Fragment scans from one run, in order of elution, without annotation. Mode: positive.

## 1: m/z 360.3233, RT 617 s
mz=90.9761 int=100
mz=158.9627 int=70
mz=226.9516 int=28
mz=340.2291 int=9
mz=223.0961 int=6
mz=123.0403 int=5
mz=341.2270 int=5
mz=185.1212 int=5
mz=342.2050 int=5
mz=303.1529 int=5

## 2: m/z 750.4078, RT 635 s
mz=709.3807 int=100
mz=711.3812 int=58
mz=710.3839 int=50
mz=712.3817 int=19
mz=226.9521 int=6
mz=216.9218 int=5
mz=713.3871 int=3

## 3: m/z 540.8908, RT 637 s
mz=200.9522 int=100
mz=256.2634 int=46
mz=311.2953 int=40
mz=283.2637 int=16
mz=284.2955 int=16
mz=158.9619 int=13
mz=216.9224 int=11
mz=226.9533 int=10
mz=90.9762 int=9
mz=237.1101 int=8
mz=537.6170 int=8
mz=257.2667 int=6
mz=179.0671 int=6
mz=137.0580 int=6

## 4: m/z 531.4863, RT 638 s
mz=531.4861 int=100
mz=200.9521 int=16
mz=123.0404 int=5
mz=158.9628 int=5
mz=190.9231 int=3
mz=132.9861 int=3
mz=90.9766 int=3
mz=209.0782 int=3
mz=529.4638 int=2
mz=529.4082 int=2
mz=137.0551 int=2
mz=197.0748 int=2
mz=237.1075 int=2
mz=205.0810 int=2

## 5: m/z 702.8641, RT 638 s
mz=226.9507 int=100
mz=158.9642 int=26
mz=362.9261 int=17
mz=294.9386 int=9
mz=216.9251 int=6
mz=671.3842 int=5
mz=430.9129 int=5
mz=123.0410 int=5
mz=200.9510 int=5
mz=251.1251 int=4
mz=181.0823 int=4
mz=633.5098 int=4
mz=195.1015 int=3
mz=90.9770 int=3

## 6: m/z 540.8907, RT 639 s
mz=200.9513 int=100
mz=256.2641 int=57
mz=311.2944 int=42
mz=283.2634 int=20
mz=284.2951 int=18
mz=158.9631 int=14
mz=257.2677 int=12
mz=226.9500 int=11
mz=123.0404 int=11
mz=181.0839 int=10
mz=216.9206 int=10
mz=312.3020 int=10
mz=90.9768 int=9
mz=539.2797 int=8

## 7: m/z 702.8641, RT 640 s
mz=226.9515 int=100
mz=158.9639 int=22
mz=362.9241 int=10
mz=294.9390 int=7
mz=123.0405 int=5
mz=671.3797 int=4
mz=181.0855 int=4
mz=430.9150 int=4
mz=193.0831 int=3
mz=633.4986 int=3
mz=216.9212 int=3
mz=228.9547 int=3
mz=90.9766 int=2
mz=243.9453 int=2

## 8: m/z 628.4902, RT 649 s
mz=560.5014 int=100
mz=561.5062 int=42
mz=226.9515 int=10
mz=562.5058 int=7
mz=158.9648 int=5
mz=200.9526 int=5
mz=216.9238 int=4
mz=218.9211 int=4
mz=90.9762 int=3
mz=625.4968 int=2
mz=561.4460 int=2
mz=291.1917 int=2

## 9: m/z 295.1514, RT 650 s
mz=90.9763 int=100
mz=158.9644 int=40
mz=179.0672 int=21
mz=237.1094 int=14
mz=293.1353 int=12
mz=123.0408 int=12
mz=226.9473 int=9
mz=293.1760 int=9
mz=235.0934 int=8
mz=181.0823 int=7
mz=295.1482 int=6
mz=195.0978 int=6
mz=278.1424 int=5
mz=165.0899 int=4

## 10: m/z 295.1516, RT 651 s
mz=90.9764 int=100
mz=158.9661 int=22
mz=179.0676 int=16
mz=237.1090 int=16
mz=235.0939 int=10
mz=295.1517 int=8
mz=293.1338 int=6
mz=235.1320 int=5
mz=226.9513 int=5
mz=195.1026 int=4
mz=293.1704 int=4
mz=179.1071 int=4
mz=223.0848 int=3
mz=181.0841 int=3

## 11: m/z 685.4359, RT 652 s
mz=685.4367 int=100
mz=226.9512 int=28
mz=216.9218 int=28
mz=218.9229 int=9
mz=158.9638 int=9
mz=683.6290 int=5
mz=137.0549 int=5
mz=123.0408 int=5
mz=195.0999 int=5
mz=352.8987 int=4
mz=683.4355 int=4
mz=90.9756 int=4
mz=410.8545 int=4
mz=179.0678 int=3

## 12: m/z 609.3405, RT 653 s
mz=609.3397 int=100
mz=200.9514 int=35
mz=607.3257 int=8
mz=226.9500 int=8
mz=336.9260 int=6
mz=123.0411 int=4
mz=158.9652 int=3
mz=216.9210 int=2
mz=195.0966 int=2
mz=607.4946 int=2
mz=197.0778 int=2
mz=132.9881 int=2
mz=218.9199 int=2
mz=137.0566 int=2

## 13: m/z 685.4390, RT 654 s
mz=685.4368 int=100
mz=226.9512 int=28
mz=216.9216 int=22
mz=218.9186 int=12
mz=158.9628 int=9
mz=561.4534 int=9
mz=123.0414 int=7
mz=197.0794 int=6
mz=90.9756 int=5
mz=253.1029 int=5
mz=137.0568 int=4
mz=683.6321 int=4
mz=352.8957 int=4
mz=147.0044 int=4

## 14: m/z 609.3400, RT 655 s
mz=609.3397 int=100
mz=200.9519 int=53
mz=607.3265 int=8
mz=336.9272 int=7
mz=226.9500 int=6
mz=158.9634 int=4
mz=123.0398 int=3
mz=607.5242 int=3
mz=216.9206 int=2
mz=137.0533 int=2
mz=132.9869 int=2
mz=135.0030 int=2
mz=193.0827 int=2
mz=90.9760 int=2

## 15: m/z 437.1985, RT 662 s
mz=437.1934 int=100
mz=162.9966 int=23
mz=209.0777 int=19
mz=123.0405 int=18
mz=193.0808 int=16
mz=435.2056 int=15
mz=175.0326 int=14
mz=107.9667 int=11
mz=197.0766 int=10
mz=205.0805 int=9
mz=158.9608 int=9
mz=179.0684 int=9
mz=303.1205 int=8
mz=333.1993 int=8

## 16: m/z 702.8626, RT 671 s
mz=226.9513 int=100
mz=158.9635 int=23
mz=362.9254 int=17
mz=430.9130 int=7
mz=294.9394 int=5
mz=90.9762 int=5
mz=216.9212 int=4
mz=227.9540 int=4
mz=195.1001 int=3
mz=700.4802 int=2
mz=200.9529 int=2

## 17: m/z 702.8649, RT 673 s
mz=226.9514 int=100
mz=158.9638 int=23
mz=362.9256 int=15
mz=294.9345 int=4
mz=430.9123 int=4
mz=227.9557 int=4
mz=90.9768 int=4
mz=216.9239 int=3
mz=123.0407 int=2
mz=209.0767 int=2
mz=200.9520 int=2

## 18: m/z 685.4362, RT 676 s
mz=685.4365 int=100

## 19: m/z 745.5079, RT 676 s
mz=83.0603 int=100
mz=685.4356 int=19
mz=200.9521 int=13
mz=686.4427 int=9
mz=226.9508 int=9
mz=336.9276 int=6
mz=84.0620 int=4
mz=216.9231 int=3
mz=742.5646 int=3
mz=709.3768 int=3
mz=508.4212 int=3
mz=687.4457 int=2
mz=158.9640 int=2
mz=270.9786 int=2

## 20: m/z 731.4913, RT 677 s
mz=687.4428 int=100
mz=688.4455 int=22
mz=686.4407 int=19
mz=495.2660 int=3
mz=689.4542 int=3
mz=607.3928 int=3
mz=551.3314 int=3
mz=226.9503 int=3
mz=663.4550 int=3

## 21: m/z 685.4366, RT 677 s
mz=685.4365 int=100

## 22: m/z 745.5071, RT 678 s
mz=83.0603 int=100
mz=200.9518 int=19
mz=685.4384 int=17
mz=226.9536 int=12
mz=336.9278 int=10
mz=158.9632 int=6
mz=686.4444 int=6
mz=84.0632 int=6
mz=508.4222 int=6
mz=709.3844 int=4
mz=404.9157 int=4
mz=270.9765 int=4
mz=743.5712 int=3
mz=742.5720 int=3

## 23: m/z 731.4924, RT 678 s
mz=687.4441 int=100
mz=688.4464 int=22
mz=686.4378 int=17
mz=226.9517 int=13
mz=158.9625 int=4
mz=689.4537 int=4
mz=216.9229 int=3
mz=495.2644 int=3
mz=551.3283 int=3
mz=607.3929 int=3
mz=728.4833 int=3
mz=663.4557 int=3
mz=608.3982 int=2
mz=179.0691 int=2

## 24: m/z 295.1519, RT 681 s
mz=90.9764 int=100
mz=158.9630 int=33
mz=179.0663 int=14
mz=237.1120 int=10
mz=293.1738 int=10
mz=226.9530 int=9
mz=293.1320 int=8
mz=123.0414 int=6
mz=221.1134 int=6
mz=163.0706 int=5
mz=179.1089 int=5
mz=159.9657 int=4
mz=293.2440 int=3
mz=161.0152 int=3

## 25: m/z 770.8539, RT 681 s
mz=226.9512 int=100
mz=362.9277 int=24
mz=158.9637 int=17
mz=430.9121 int=16
mz=90.9763 int=7
mz=294.9401 int=6
mz=216.9225 int=6
mz=768.6495 int=4
mz=767.7261 int=4
mz=123.0411 int=4
mz=227.9568 int=3
mz=295.1497 int=3
mz=437.1958 int=3
mz=767.6723 int=3

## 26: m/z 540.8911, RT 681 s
mz=256.2637 int=100
mz=200.9517 int=95
mz=311.2959 int=77
mz=284.2953 int=36
mz=283.2629 int=32
mz=257.2661 int=23
mz=158.9633 int=21
mz=312.2980 int=18
mz=181.0830 int=15
mz=282.2793 int=13
mz=226.9516 int=13
mz=135.0027 int=12
mz=237.1086 int=12
mz=284.2649 int=9

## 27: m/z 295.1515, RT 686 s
mz=90.9761 int=100
mz=158.9628 int=48
mz=237.1091 int=23
mz=179.0681 int=21
mz=226.9524 int=11
mz=295.1511 int=10
mz=293.1341 int=9
mz=293.1781 int=6
mz=235.0928 int=5
mz=235.1283 int=3
mz=162.9958 int=3
mz=179.1044 int=3

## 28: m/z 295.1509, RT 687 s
mz=90.9761 int=100
mz=158.9627 int=50
mz=179.0666 int=27
mz=237.1084 int=26
mz=295.1517 int=14
mz=226.9506 int=14
mz=293.1338 int=14
mz=195.0980 int=8
mz=235.1305 int=7
mz=223.0952 int=7
mz=221.1126 int=6
mz=181.0814 int=5
mz=235.0912 int=5
mz=179.1078 int=5

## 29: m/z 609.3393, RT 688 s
mz=609.3368 int=100
mz=200.9510 int=44
mz=607.3269 int=9
mz=336.9266 int=9
mz=226.9506 int=6
mz=123.0407 int=5
mz=132.9872 int=4
mz=158.9625 int=3
mz=179.0639 int=3
mz=295.1524 int=3
mz=90.9768 int=3
mz=197.0762 int=2
mz=211.0927 int=2
mz=270.9779 int=2

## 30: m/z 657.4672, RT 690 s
mz=589.4782 int=100
mz=588.5302 int=100
mz=589.5358 int=50
mz=590.4814 int=45
mz=226.9514 int=22
mz=123.0408 int=19
mz=158.9641 int=17
mz=590.5327 int=16
mz=216.9260 int=13
mz=197.0777 int=13
mz=655.5997 int=11
mz=655.5616 int=10
mz=591.4794 int=10
mz=90.9789 int=9

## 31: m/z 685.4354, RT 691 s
mz=685.4352 int=100
mz=615.4958 int=39
mz=616.4991 int=18
mz=617.5059 int=3
mz=226.9503 int=2
mz=216.9202 int=2
mz=123.0410 int=2
mz=197.0784 int=2
mz=158.9641 int=2
mz=181.0820 int=1
mz=683.6244 int=1
mz=255.1211 int=1
mz=267.1222 int=1
mz=251.1225 int=1

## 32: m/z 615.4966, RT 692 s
mz=615.4954 int=100
mz=216.9207 int=16
mz=226.9492 int=13
mz=123.0414 int=13
mz=158.9631 int=11
mz=613.5452 int=10
mz=90.9759 int=8
mz=205.0477 int=7
mz=337.2746 int=6
mz=177.0864 int=6
mz=181.0826 int=5
mz=179.0656 int=5
mz=137.0569 int=5
mz=311.1498 int=4

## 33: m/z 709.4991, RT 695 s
mz=641.5103 int=100
mz=642.5136 int=50
mz=643.5168 int=15
mz=226.9502 int=13
mz=200.9498 int=5
mz=158.9619 int=5
mz=216.9218 int=5
mz=706.4769 int=5
mz=90.9777 int=4
mz=644.5221 int=4
mz=706.8136 int=4
mz=237.1103 int=4
mz=707.1545 int=3
mz=137.0570 int=3

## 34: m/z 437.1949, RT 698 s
mz=437.1945 int=100
mz=123.0405 int=21
mz=162.9983 int=19
mz=209.0781 int=18
mz=193.0812 int=17
mz=435.2185 int=15
mz=267.1201 int=14
mz=121.0628 int=13
mz=251.1222 int=13
mz=175.0298 int=12
mz=279.1259 int=11
mz=177.0861 int=10
mz=265.1069 int=10
mz=237.1090 int=10

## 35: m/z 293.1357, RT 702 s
mz=90.9762 int=100
mz=158.9626 int=36
mz=237.1098 int=13
mz=226.9516 int=13
mz=293.1349 int=10
mz=179.0676 int=8
mz=195.0955 int=7
mz=235.1270 int=6
mz=179.1016 int=5
mz=223.0942 int=4
mz=274.2022 int=4
mz=291.1545 int=3
mz=235.0952 int=3
mz=163.0727 int=3

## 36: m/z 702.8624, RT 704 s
mz=226.9510 int=100
mz=158.9635 int=20
mz=362.9261 int=18
mz=430.9118 int=8
mz=227.9541 int=5
mz=90.9764 int=4
mz=294.9380 int=4
mz=181.0828 int=3

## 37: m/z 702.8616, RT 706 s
mz=226.9506 int=100
mz=158.9635 int=21
mz=362.9258 int=15
mz=294.9366 int=6
mz=430.9123 int=5
mz=90.9760 int=4
mz=227.9558 int=4

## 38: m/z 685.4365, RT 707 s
mz=685.4345 int=100
mz=226.9513 int=7
mz=158.9628 int=2
mz=123.0405 int=2
mz=683.6360 int=2
mz=216.9224 int=2
mz=267.1204 int=2
mz=181.0864 int=2
mz=218.9172 int=2
mz=437.1900 int=1
mz=237.1089 int=1
mz=295.1481 int=1
mz=323.1456 int=1
mz=362.9211 int=1

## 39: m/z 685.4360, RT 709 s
mz=685.4351 int=100
mz=226.9499 int=9
mz=158.9640 int=3
mz=216.9222 int=3
mz=123.0413 int=3
mz=683.6253 int=2
mz=683.5829 int=2
mz=195.0984 int=2
mz=197.0773 int=1
mz=181.0843 int=1
mz=253.1050 int=1
mz=295.1492 int=1
mz=200.9532 int=1
mz=107.9669 int=1

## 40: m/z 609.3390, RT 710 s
mz=609.3387 int=100
mz=200.9513 int=32
mz=607.3250 int=8
mz=158.9628 int=7
mz=226.9515 int=5
mz=336.9249 int=4
mz=132.9866 int=3
mz=181.0829 int=2
mz=123.0412 int=2
mz=270.9779 int=2
mz=268.9674 int=2
mz=90.9766 int=2
mz=179.0677 int=2
mz=193.0828 int=1

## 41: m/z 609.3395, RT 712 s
mz=609.3394 int=100
mz=200.9519 int=23
mz=607.3221 int=9
mz=226.9513 int=4
mz=336.9242 int=4
mz=158.9635 int=3
mz=270.9780 int=2
mz=90.9756 int=2
mz=237.1077 int=2
mz=205.0451 int=2
mz=181.0824 int=2
mz=123.0409 int=1
mz=197.0804 int=1
mz=283.2668 int=1

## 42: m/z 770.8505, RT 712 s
mz=226.9511 int=100
mz=362.9247 int=25
mz=158.9641 int=16
mz=430.9129 int=13
mz=227.9539 int=5
mz=294.9369 int=5
mz=431.9165 int=3
mz=90.9758 int=3
mz=498.8982 int=3
mz=767.6484 int=3
mz=228.9554 int=2

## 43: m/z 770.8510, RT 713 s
mz=226.9507 int=100
mz=362.9251 int=21
mz=158.9635 int=19
mz=430.9142 int=9
mz=294.9382 int=6
mz=90.9773 int=4
mz=767.6390 int=2
mz=227.9545 int=2
mz=200.9516 int=2

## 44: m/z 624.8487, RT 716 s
mz=622.0274 int=100
mz=226.9496 int=51
mz=216.9217 int=30
mz=158.9639 int=25
mz=623.0322 int=19
mz=218.9165 int=10
mz=540.0061 int=10
mz=558.0184 int=7
mz=200.9500 int=7
mz=90.9761 int=6
mz=477.9844 int=5
mz=352.8952 int=4
mz=150.9958 int=3
mz=227.9526 int=3

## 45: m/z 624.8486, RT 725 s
mz=622.0270 int=100
mz=226.9509 int=27
mz=216.9221 int=17
mz=623.0322 int=16
mz=158.9639 int=16
mz=200.9507 int=12
mz=540.0094 int=11
mz=218.9198 int=7
mz=90.9766 int=6
mz=352.8978 int=5
mz=477.9898 int=5
mz=455.9850 int=3
mz=558.0166 int=3
mz=393.9704 int=3

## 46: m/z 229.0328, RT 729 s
mz=162.9919 int=100
mz=164.9902 int=61
mz=172.9876 int=48
mz=174.9858 int=28
mz=144.9816 int=7
mz=163.9945 int=6
mz=146.9801 int=4
mz=173.9902 int=3
mz=227.0342 int=3
mz=165.9932 int=3
mz=229.0328 int=2

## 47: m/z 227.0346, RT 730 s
mz=162.9921 int=100
mz=172.9876 int=46
mz=164.9903 int=37
mz=174.9858 int=16
mz=144.9815 int=7
mz=163.9951 int=4
mz=227.0349 int=3
mz=146.9798 int=2
mz=173.9897 int=2

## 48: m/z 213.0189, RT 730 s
mz=162.9922 int=100
mz=172.9877 int=47
mz=164.9899 int=37
mz=148.9759 int=32
mz=158.9718 int=12
mz=174.9859 int=12
mz=150.9743 int=11
mz=160.9703 int=6
mz=144.9819 int=6
mz=163.9947 int=5
mz=130.9662 int=4
mz=111.0381 int=3
mz=129.0471 int=2
mz=91.0550 int=2

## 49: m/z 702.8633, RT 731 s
mz=226.9511 int=100
mz=158.9635 int=31
mz=362.9256 int=12
mz=90.9763 int=7
mz=430.9161 int=6
mz=184.0739 int=5
mz=294.9369 int=4
mz=227.9532 int=3
mz=200.9520 int=2

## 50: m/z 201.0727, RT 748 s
mz=128.9498 int=100
mz=117.9321 int=31
mz=115.9582 int=28
mz=135.9441 int=28
mz=113.9627 int=27
mz=115.9792 int=24
mz=146.9614 int=22
mz=131.9735 int=21
mz=90.9464 int=19
mz=133.9685 int=18
mz=97.9674 int=16
mz=96.9369 int=15
mz=89.9393 int=13
mz=176.9809 int=13

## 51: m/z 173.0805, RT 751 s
mz=90.9042 int=100
mz=92.9001 int=25
mz=131.9308 int=19
mz=84.9588 int=13
mz=130.9711 int=12
mz=78.9981 int=10
mz=89.9404 int=10
mz=91.9051 int=10
mz=150.0150 int=10
mz=148.9794 int=10
mz=133.9295 int=9
mz=141.9646 int=9
mz=88.9566 int=8
mz=96.9387 int=8

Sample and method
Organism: Mus musculus
Instrument: maXis
Preparation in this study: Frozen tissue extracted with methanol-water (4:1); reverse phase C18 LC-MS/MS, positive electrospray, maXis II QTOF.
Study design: Mice on normal chow or a protein restricted diet were gavaged with one of three isotopically labeled conjugated bile acids (Leu-CA, Phe-CA, Tyr-CA). Liver, small intestine and colon were extracted and analysed by LC-MS/MS to follow bile acid metabolism across tissues and diets.
This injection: method: C18 reverse phase, ESI positive, maXis II; medium: normal chow; material: small intestine; latitude and longitude as deposited: 32.88 N, 117.23 W; extract: methanol-water (4:1); treatment: gavage of labeled Tyr-CA; sex: male
Title: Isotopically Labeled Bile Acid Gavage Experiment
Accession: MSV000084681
